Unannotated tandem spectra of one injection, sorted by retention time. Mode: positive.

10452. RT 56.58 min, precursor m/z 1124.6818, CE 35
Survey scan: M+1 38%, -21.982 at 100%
strong (>30%): 1065.466 1066.519
medium (5-30%): 995.614 1038.601 1067.495 1105.643 1106.564

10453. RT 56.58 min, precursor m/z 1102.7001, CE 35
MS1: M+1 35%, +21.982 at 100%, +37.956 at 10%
strong (>30%): 665.238 666.294 1084.434
medium (5-30%): 339.147 357.083 485.202 486.223 487.210 504.266 607.138 608.278 647.278 648.187 892.332 893.409 989.449 1043.797 1044.531
weak (<5%): 536.906 632.365 633.249 746.018 874.259 971.335

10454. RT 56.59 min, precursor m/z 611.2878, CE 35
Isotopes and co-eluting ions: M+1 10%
strong (>30%): 397.249 398.221 448.233 449.215
medium (5-30%): 195.096 196.111 236.144 237.154 365.260 366.235 368.238 369.211 399.314 436.301 437.199 450.210 578.150
weak (<5%): 579.295

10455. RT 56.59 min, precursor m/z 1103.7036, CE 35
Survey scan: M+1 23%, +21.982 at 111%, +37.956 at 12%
strong (>30%): 665.294 666.284 667.310 1045.430 1085.553
medium (5-30%): 339.298 340.256 485.160 486.262 487.328 488.225 537.137 538.364 608.276 609.321 647.293 648.311 649.448 893.066 894.015 989.617 990.410 1044.366
weak (<5%): 392.285 599.226 747.133

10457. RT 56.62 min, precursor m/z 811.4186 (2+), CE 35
strong (>30%): 666.013 679.993 736.323 736.977
medium (5-30%): 666.868 680.816 722.620 727.692 728.457 788.054 788.854 793.508 994.273 1065.425 1066.426 1164.455 1165.458 1166.451 1221.440 1222.459
weak (<5%): 308.183 681.474 723.412 737.909

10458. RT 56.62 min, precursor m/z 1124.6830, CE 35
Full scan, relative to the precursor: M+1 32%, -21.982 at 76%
strong (>30%): 1066.532
medium (5-30%): 995.549 1038.554 1065.605 1067.529 1105.692 1106.541
weak (<5%): 864.345

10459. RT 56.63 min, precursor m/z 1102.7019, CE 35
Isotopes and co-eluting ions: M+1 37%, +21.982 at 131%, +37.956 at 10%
strong (>30%): 665.206 666.307
medium (5-30%): 339.265 485.343 486.327 487.318 504.266 607.152 608.274 647.228 648.290 892.332 893.310 1043.590 1044.379 1084.592
weak (<5%): 860.312

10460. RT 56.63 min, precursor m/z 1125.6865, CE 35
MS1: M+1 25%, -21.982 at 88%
strong (>30%): 1067.572
medium (5-30%): 996.474 1039.542 1065.901 1066.769 1068.521 1106.805 1107.516

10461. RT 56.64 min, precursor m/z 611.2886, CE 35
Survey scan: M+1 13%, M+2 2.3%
strong (>30%): 397.224 398.227 448.204 449.204
medium (5-30%): 195.117 196.154 236.180 365.258 366.247 368.236 369.199 399.262 436.205 437.190 450.189 578.165
weak (<5%): 579.403 593.227

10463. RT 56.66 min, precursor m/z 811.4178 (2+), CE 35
strong (>30%): 680.066 736.210 737.011
medium (5-30%): 666.126 666.874 681.002 722.604 727.937 788.077 788.862 793.142 793.957 994.391 1065.363 1066.381 1164.472 1165.453 1166.444 1221.476 1222.484
weak (<5%): 308.285 723.388

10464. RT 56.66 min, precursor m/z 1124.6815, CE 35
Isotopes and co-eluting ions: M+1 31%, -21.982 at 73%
strong (>30%): 1066.540
medium (5-30%): 995.514 1038.594 1065.472 1067.559 1105.499 1106.536
weak (<5%): 994.445

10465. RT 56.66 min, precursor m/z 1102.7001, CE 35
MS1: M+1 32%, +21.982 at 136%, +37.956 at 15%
strong (>30%): 665.200 666.193 1044.332
medium (5-30%): 339.050 485.237 486.277 607.151 608.237 647.248 648.361 892.387 893.366 971.183 989.235 1083.977 1084.658
weak (<5%): 357.051 487.282 633.366 834.220

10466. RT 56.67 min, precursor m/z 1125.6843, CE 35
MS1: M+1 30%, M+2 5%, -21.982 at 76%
strong (>30%): 1067.579
medium (5-30%): 996.609 1039.569 1066.713 1068.637 1097.596 1107.554
weak (<5%): 1106.610

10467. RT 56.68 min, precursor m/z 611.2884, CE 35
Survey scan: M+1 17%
strong (>30%): 397.172 398.229 448.218 449.221
medium (5-30%): 195.068 196.194 236.148 365.210 366.201 368.188 369.173 399.201 436.221 437.159 450.182 578.234 579.258

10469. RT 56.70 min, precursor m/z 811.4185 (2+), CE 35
strong (>30%): 680.075 736.574
medium (5-30%): 665.794 666.481 680.908 722.357 723.047 728.007 737.416 787.808 788.478 793.158 1065.393 1066.415 1164.428 1165.456 1221.497 1222.546
weak (<5%): 793.832 994.395 1166.538

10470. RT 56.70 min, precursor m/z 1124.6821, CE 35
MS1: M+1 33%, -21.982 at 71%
strong (>30%): 1065.497 1066.521
medium (5-30%): 995.552 1038.577 1067.511 1105.733 1106.609
weak (<5%): 994.625

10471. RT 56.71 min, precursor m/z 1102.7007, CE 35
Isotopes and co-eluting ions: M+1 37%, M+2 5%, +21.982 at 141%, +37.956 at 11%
strong (>30%): 648.329 665.180 666.282 1044.409 1084.477
medium (5-30%): 339.121 485.234 486.197 487.230 504.148 536.281 598.292 607.022 608.160 647.161 874.508 892.282 893.345 971.324 1043.365 1083.506
weak (<5%): 339.984 633.231 989.423

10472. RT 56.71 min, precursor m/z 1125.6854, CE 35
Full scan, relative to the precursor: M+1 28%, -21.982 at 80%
strong (>30%): 1067.502
medium (5-30%): 996.599 1066.422 1068.543 1107.491
weak (<5%): 1039.675 1097.440

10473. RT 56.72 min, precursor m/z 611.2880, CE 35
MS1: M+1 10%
strong (>30%): 397.189 398.186 448.218 449.184
medium (5-30%): 195.097 196.081 236.162 365.253 366.246 369.142 399.196 436.189 437.141 450.264 578.229 579.347

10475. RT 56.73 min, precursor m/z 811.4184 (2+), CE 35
strong (>30%): 680.337 736.730
medium (5-30%): 666.062 667.063 679.707 722.877 728.005 737.514 788.159 788.935 793.170 793.865 995.356 1065.500 1066.368 1164.437 1165.441 1166.523 1221.456 1222.485 1223.475
weak (<5%): 681.393 994.444

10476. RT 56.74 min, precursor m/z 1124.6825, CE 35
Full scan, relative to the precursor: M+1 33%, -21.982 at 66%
strong (>30%): 1065.488 1066.510
medium (5-30%): 994.617 995.531 1038.577 1067.615 1105.674 1106.548
weak (<5%): 864.435

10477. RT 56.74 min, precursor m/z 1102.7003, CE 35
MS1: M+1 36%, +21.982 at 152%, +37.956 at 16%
strong (>30%): 665.275 666.209 1044.380 1084.500
medium (5-30%): 339.111 485.259 486.232 487.175 505.318 514.184 607.176 608.369 632.326 633.367 647.152 648.196 746.290 892.469 893.429 971.335 989.344
weak (<5%): 504.203 515.343 536.122 598.302 1074.572

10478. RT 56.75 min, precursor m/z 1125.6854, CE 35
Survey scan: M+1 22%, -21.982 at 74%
strong (>30%): 1067.554 1107.602
medium (5-30%): 996.574 1039.679 1066.795 1068.639

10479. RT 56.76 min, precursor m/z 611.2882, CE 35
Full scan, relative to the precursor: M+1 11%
strong (>30%): 397.215 398.227 448.165 449.169
medium (5-30%): 195.112 196.191 236.235 365.207 366.207 368.191 369.179 399.251 436.178 437.183 450.230 578.293 579.313

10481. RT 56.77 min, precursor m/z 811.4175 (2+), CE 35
strong (>30%): 679.689 680.462 736.540
medium (5-30%): 665.784 666.536 722.369 723.044 728.024 737.449 788.105 793.650 995.405 1065.298 1066.401 1164.411 1165.404 1221.469 1222.467
weak (<5%): 789.101 994.327 1166.515

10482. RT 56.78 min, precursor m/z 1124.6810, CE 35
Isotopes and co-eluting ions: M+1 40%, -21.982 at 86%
strong (>30%): 1066.573
medium (5-30%): 995.536 1038.589 1065.562 1067.678 1105.667 1106.567

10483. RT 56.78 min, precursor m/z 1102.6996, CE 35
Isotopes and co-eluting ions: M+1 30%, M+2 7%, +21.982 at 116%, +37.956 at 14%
strong (>30%): 665.167 666.273 1044.357 1084.485
medium (5-30%): 485.274 486.237 487.254 515.117 607.337 608.244 647.260 648.306 989.374
weak (<5%): 339.063 633.402 860.314 893.285

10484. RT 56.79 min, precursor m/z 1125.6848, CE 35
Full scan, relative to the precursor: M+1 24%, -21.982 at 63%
strong (>30%): 1067.581 1107.486
medium (5-30%): 996.641 1039.631 1066.685 1068.614
weak (<5%): 1097.524

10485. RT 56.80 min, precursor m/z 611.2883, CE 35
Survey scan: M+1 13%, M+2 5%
strong (>30%): 397.226 398.225 448.191 449.204
medium (5-30%): 195.092 196.167 236.112 365.277 366.286 369.187 399.218 436.111 437.144 450.160 578.220 579.197
weak (<5%): 368.199 593.247

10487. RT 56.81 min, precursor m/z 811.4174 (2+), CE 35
strong (>30%): 680.099 736.619
medium (5-30%): 666.140 667.008 680.978 722.663 727.648 737.449 788.317 793.196 1065.419 1066.433 1164.466 1165.472 1166.483 1221.441 1222.435
weak (<5%): 723.425 994.422

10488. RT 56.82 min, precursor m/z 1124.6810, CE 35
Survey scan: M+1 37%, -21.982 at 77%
strong (>30%): 1065.563 1066.559
medium (5-30%): 994.490 995.512 1038.547 1067.606 1105.583 1106.592

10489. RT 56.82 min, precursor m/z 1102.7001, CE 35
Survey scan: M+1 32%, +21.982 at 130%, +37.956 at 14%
strong (>30%): 647.222 665.194 666.297 1044.424 1084.642
medium (5-30%): 339.160 485.286 486.241 487.310 607.209 608.318 648.209 891.249 892.388 893.362 1043.255 1083.741
weak (<5%): 504.296 505.324 971.518

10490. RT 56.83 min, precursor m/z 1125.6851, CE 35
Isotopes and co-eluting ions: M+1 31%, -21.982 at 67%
strong (>30%): 1066.708 1067.581
medium (5-30%): 996.534 1039.640 1068.574 1107.555
weak (<5%): 1097.549 1106.642

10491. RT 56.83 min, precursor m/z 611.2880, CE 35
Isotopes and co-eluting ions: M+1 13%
strong (>30%): 397.268 398.242 448.214 449.243
medium (5-30%): 195.063 196.131 236.166 365.443 366.401 368.253 369.201 399.217 436.205 437.172 450.211 578.189 579.289
weak (<5%): 237.204 593.275

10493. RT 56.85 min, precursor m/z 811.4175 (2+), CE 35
strong (>30%): 680.043 736.593
medium (5-30%): 666.082 680.944 722.327 722.988 727.725 737.407 788.044 793.229 1065.374 1066.420 1164.480 1165.481 1166.459 1221.474 1222.453
weak (<5%): 788.907 794.227

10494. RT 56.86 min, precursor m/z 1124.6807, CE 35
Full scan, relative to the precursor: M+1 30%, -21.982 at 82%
strong (>30%): 1066.538
medium (5-30%): 995.540 1038.582 1065.564 1067.527 1105.684 1106.581

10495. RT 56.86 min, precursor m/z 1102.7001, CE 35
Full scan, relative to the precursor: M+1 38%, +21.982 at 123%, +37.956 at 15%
strong (>30%): 665.207 666.335
medium (5-30%): 339.233 485.359 486.204 504.165 647.146 648.270 892.421 893.342 1044.339 1084.485
weak (<5%): 340.201 487.192 608.273 637.362 746.376 989.435

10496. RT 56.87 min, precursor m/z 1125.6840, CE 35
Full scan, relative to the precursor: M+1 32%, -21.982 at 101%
strong (>30%): 1067.537
medium (5-30%): 996.542 1039.571 1066.434 1068.532 1107.618
weak (<5%): 1106.988

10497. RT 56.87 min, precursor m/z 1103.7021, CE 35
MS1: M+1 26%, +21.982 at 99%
strong (>30%): 665.416 666.307 667.334 1045.174 1085.516
medium (5-30%): 339.144 391.193 392.281 486.177 487.298 505.152 515.171 608.239 637.856 647.198 648.221 649.254 747.944 892.482 893.805 972.506 990.198
weak (<5%): 373.314 485.275 514.310 835.335 836.153 877.287

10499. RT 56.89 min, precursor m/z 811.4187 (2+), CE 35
strong (>30%): 680.438 736.277 736.947
medium (5-30%): 666.168 666.926 679.764 722.655 727.609 728.517 737.850 788.124 788.896 793.688 1065.359 1066.379 1164.449 1165.425 1166.585 1221.378 1222.534
weak (<5%): 723.381 994.510 1223.519

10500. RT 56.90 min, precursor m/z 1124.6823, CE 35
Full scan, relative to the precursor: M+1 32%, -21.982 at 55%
strong (>30%): 1065.583 1066.558
medium (5-30%): 995.542 1038.550 1067.542 1105.591 1106.603

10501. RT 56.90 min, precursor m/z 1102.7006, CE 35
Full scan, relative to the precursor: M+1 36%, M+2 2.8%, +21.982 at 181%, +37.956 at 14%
strong (>30%): 665.235 666.235 1044.252 1084.508
medium (5-30%): 485.240 486.238 487.188 504.520 607.244 608.182 633.441 647.272 648.263 892.328 989.521
weak (<5%): 515.336 746.255 893.228

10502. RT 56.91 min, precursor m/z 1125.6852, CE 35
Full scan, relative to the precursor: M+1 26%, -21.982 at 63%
strong (>30%): 1067.565
medium (5-30%): 996.533 1039.576 1066.542 1068.580 1107.604
weak (<5%): 1106.848

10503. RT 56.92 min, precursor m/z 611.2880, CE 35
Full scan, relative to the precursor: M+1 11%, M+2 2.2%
strong (>30%): 397.263 398.214 448.186 449.162
medium (5-30%): 195.124 196.115 236.078 365.224 366.242 368.180 369.175 399.268 436.133 437.182 450.158 578.213 579.307
weak (<5%): 237.173

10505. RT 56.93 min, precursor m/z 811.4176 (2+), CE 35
strong (>30%): 680.078 736.573
medium (5-30%): 665.809 666.512 680.937 722.654 727.692 737.450 787.769 788.468 793.094 1065.369 1164.440 1165.473 1221.445 1222.529
weak (<5%): 794.021 994.309 1066.410 1166.526

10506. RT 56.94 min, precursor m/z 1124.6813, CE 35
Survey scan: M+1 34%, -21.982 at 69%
strong (>30%): 1065.657 1066.588
medium (5-30%): 995.537 1038.586 1067.604 1105.702 1106.589
weak (<5%): 864.445

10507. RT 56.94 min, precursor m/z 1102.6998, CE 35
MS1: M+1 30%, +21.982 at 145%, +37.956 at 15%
strong (>30%): 665.241 666.247
medium (5-30%): 339.197 485.279 486.249 487.359 607.267 608.348 647.264 648.345 892.285 893.362 971.414 1043.449 1044.401 1084.480
weak (<5%): 372.215 746.293 970.499

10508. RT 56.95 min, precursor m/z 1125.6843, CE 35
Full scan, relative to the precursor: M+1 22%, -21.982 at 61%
strong (>30%): 1067.557 1107.525
medium (5-30%): 996.586 1066.691 1068.613
weak (<5%): 1039.533

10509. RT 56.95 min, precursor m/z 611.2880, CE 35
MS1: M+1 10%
strong (>30%): 397.216 398.227 448.203 449.223
medium (5-30%): 195.168 196.201 236.249 237.144 365.290 366.315 369.239 399.282 436.271 437.231 450.252 578.217 579.158
weak (<5%): 368.259 593.305

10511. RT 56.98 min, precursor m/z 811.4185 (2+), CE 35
strong (>30%): 680.049 736.541
medium (5-30%): 666.062 680.898 722.594 727.658 737.378 787.762 788.515 793.174 1065.400 1066.382 1164.451 1165.481 1221.478 1222.479
weak (<5%): 994.390 1166.440

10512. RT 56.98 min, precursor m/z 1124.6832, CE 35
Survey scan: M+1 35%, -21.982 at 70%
strong (>30%): 1065.639 1066.585
medium (5-30%): 995.563 1038.567 1067.574 1105.482 1106.587
weak (<5%): 864.509

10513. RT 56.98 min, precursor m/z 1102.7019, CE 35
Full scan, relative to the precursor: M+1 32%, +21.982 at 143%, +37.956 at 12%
strong (>30%): 665.295 666.327 1044.400 1084.442
medium (5-30%): 339.224 485.472 486.220 487.260 607.206 608.173 647.317 648.297 664.682 835.264 892.642 893.442 989.381
weak (<5%): 372.236 514.236 536.029 633.266 891.844 1043.483

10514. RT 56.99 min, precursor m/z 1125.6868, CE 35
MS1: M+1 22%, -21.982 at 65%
strong (>30%): 1066.704 1067.563 1107.582
medium (5-30%): 996.572 1068.629
weak (<5%): 1039.625 1097.413

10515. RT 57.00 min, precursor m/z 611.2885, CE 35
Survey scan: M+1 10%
strong (>30%): 397.256 398.274 448.222 449.225
medium (5-30%): 195.046 196.103 236.107 365.244 366.256 369.199 399.256 436.145 437.127 450.273 578.229 579.213
weak (<5%): 368.260

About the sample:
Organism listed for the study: Spinacia oleracea
MS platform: LTQ-FT (Thermo Fisher Scientific)
Run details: treatment: UV cut film; cultivar: Nihon; tissue: leaf
Repository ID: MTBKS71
